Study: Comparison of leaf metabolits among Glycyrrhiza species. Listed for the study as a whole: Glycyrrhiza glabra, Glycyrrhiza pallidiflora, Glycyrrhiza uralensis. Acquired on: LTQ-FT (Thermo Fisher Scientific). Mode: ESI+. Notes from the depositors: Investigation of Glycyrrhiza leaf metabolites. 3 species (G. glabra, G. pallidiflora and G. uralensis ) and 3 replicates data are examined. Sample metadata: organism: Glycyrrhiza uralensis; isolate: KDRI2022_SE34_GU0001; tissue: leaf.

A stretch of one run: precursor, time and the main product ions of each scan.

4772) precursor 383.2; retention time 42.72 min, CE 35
# >60%
327.2
# 5-25%
259.1 271.1 315.3
# <5%
257.2

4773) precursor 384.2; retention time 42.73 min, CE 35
# >60%
328.2
# 25-60%
327.3
# 5-25%
259.1 260.1 272.2 316.3
# <5%
248.3 271.2

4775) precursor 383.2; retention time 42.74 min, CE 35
# >60%
327.2
# 5-25%
259.1 271.2 315.2
# <5%
257.2

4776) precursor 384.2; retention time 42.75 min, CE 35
# >60%
328.2
# 5-25%
260.1 272.2 316.2 327.2
# <5%
248.1 259.2 271.1

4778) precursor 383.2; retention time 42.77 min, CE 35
# >60%
327.2
# 5-25%
259.2 271.2 315.3
# <5%
257.2

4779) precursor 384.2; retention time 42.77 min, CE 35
# >60%
328.1
# 5-25%
259.2 260.1 272.2 316.3 327.2
# <5%
137.2 248.2 271.2

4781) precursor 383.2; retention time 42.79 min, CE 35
# >60%
327.2
# 5-25%
259.2 271.1 315.2
# <5%
257.1

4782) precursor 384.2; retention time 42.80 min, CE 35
# >60%
328.2
# 25-60%
327.3
# 5-25%
259.2 260.2 272.1 316.3
# <5%
248.2 271.1

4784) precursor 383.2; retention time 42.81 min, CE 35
# >60%
327.2
# 5-25%
259.1 271.1 315.1
# <5%
247.2 257.2

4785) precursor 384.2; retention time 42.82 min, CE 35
# >60%
328.2
# 5-25%
260.2 272.1 316.2 327.2
# <5%
137.1 248.1 259.2

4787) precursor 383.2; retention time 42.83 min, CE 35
# >60%
327.2
# 5-25%
259.1 271.2 315.1
# <5%
137.2 247.2 257.1

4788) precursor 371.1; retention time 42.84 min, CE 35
# >60%
303.1
# 25-60%
315.1

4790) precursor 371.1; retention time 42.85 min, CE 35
# >60%
303.1
# 25-60%
315.1

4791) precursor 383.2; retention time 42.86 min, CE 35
# >60%
327.2
# 5-25%
259.1 271.1 315.2
# <5%
137.1 247.3 257.1

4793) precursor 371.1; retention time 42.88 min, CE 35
# >60%
303.1
# 25-60%
315.1

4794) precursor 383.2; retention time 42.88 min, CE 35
# >60%
327.2
# 5-25%
259.1 271.2 315.1
# <5%
137.2 247.2 257.2

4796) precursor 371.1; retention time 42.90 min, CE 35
# >60%
303.1
# 25-60%
315.1

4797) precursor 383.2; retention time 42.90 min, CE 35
# >60%
327.2
# 5-25%
259.2 271.1 315.2
# <5%
137.1 247.3

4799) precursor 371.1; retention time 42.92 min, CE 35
# >60%
303.1
# 25-60%
315.1

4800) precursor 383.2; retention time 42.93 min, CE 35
# >60%
327.2
# 5-25%
259.1 315.2
# <5%
137.1 247.2 271.2

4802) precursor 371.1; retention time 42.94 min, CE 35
# >60%
303.1
# 25-60%
315.1

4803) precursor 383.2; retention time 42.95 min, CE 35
# >60%
327.2
# 5-25%
259.2 315.2
# <5%
137.2 247.3 271.2

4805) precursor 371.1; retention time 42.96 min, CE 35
# >60%
303.1
# 25-60%
315.1

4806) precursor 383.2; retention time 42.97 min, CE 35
# >60%
327.2
# 5-25%
259.1 271.2 315.2
# <5%
137.2 247.2

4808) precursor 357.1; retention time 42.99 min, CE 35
# >60%
301.1

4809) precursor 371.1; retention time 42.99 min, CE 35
# >60%
303.1
# 25-60%
315.1

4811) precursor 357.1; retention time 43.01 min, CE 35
# >60%
301.1

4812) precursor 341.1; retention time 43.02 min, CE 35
# >60%
285.1
# 5-25%
165.0
# <5%
221.1

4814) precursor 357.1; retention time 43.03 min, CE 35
# >60%
301.1

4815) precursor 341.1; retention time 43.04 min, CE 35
# >60%
285.1
# 5-25%
165.1
# <5%
221.1

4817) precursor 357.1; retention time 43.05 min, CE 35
# >60%
301.1

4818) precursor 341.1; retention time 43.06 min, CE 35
# >60%
285.1
# 5-25%
165.1
# <5%
221.1

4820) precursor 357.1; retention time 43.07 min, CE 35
# >60%
301.1

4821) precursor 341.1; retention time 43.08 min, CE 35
# >60%
285.1
# 5-25%
165.1
# <5%
221.2

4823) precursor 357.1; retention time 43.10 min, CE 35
# >60%
301.1

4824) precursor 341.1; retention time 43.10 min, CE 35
# >60%
285.1
# 5-25%
165.1
# <5%
221.1

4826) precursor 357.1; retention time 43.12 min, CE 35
# >60%
301.1

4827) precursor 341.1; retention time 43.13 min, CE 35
# >60%
285.1
# 5-25%
165.1
# <5%
221.1

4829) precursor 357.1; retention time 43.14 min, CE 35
# >60%
301.0

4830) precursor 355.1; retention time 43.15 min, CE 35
# >60%
299.1

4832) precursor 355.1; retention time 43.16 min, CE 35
# >60%
299.1

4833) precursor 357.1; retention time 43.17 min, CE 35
# >60%
301.1
# 5-25%
300.3

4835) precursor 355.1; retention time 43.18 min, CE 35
# >60%
299.1

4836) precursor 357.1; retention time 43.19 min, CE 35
# >60%
301.1
# 5-25%
300.1

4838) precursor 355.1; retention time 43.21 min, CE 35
# >60%
299.1

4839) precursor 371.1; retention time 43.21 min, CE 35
# >60%
315.1

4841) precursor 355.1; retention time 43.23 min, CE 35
# >60%
299.1

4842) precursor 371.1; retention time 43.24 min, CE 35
# >60%
315.1

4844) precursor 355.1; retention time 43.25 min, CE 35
# >60%
299.1

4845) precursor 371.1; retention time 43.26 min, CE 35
# >60%
315.1

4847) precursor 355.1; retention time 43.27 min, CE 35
# >60%
299.1
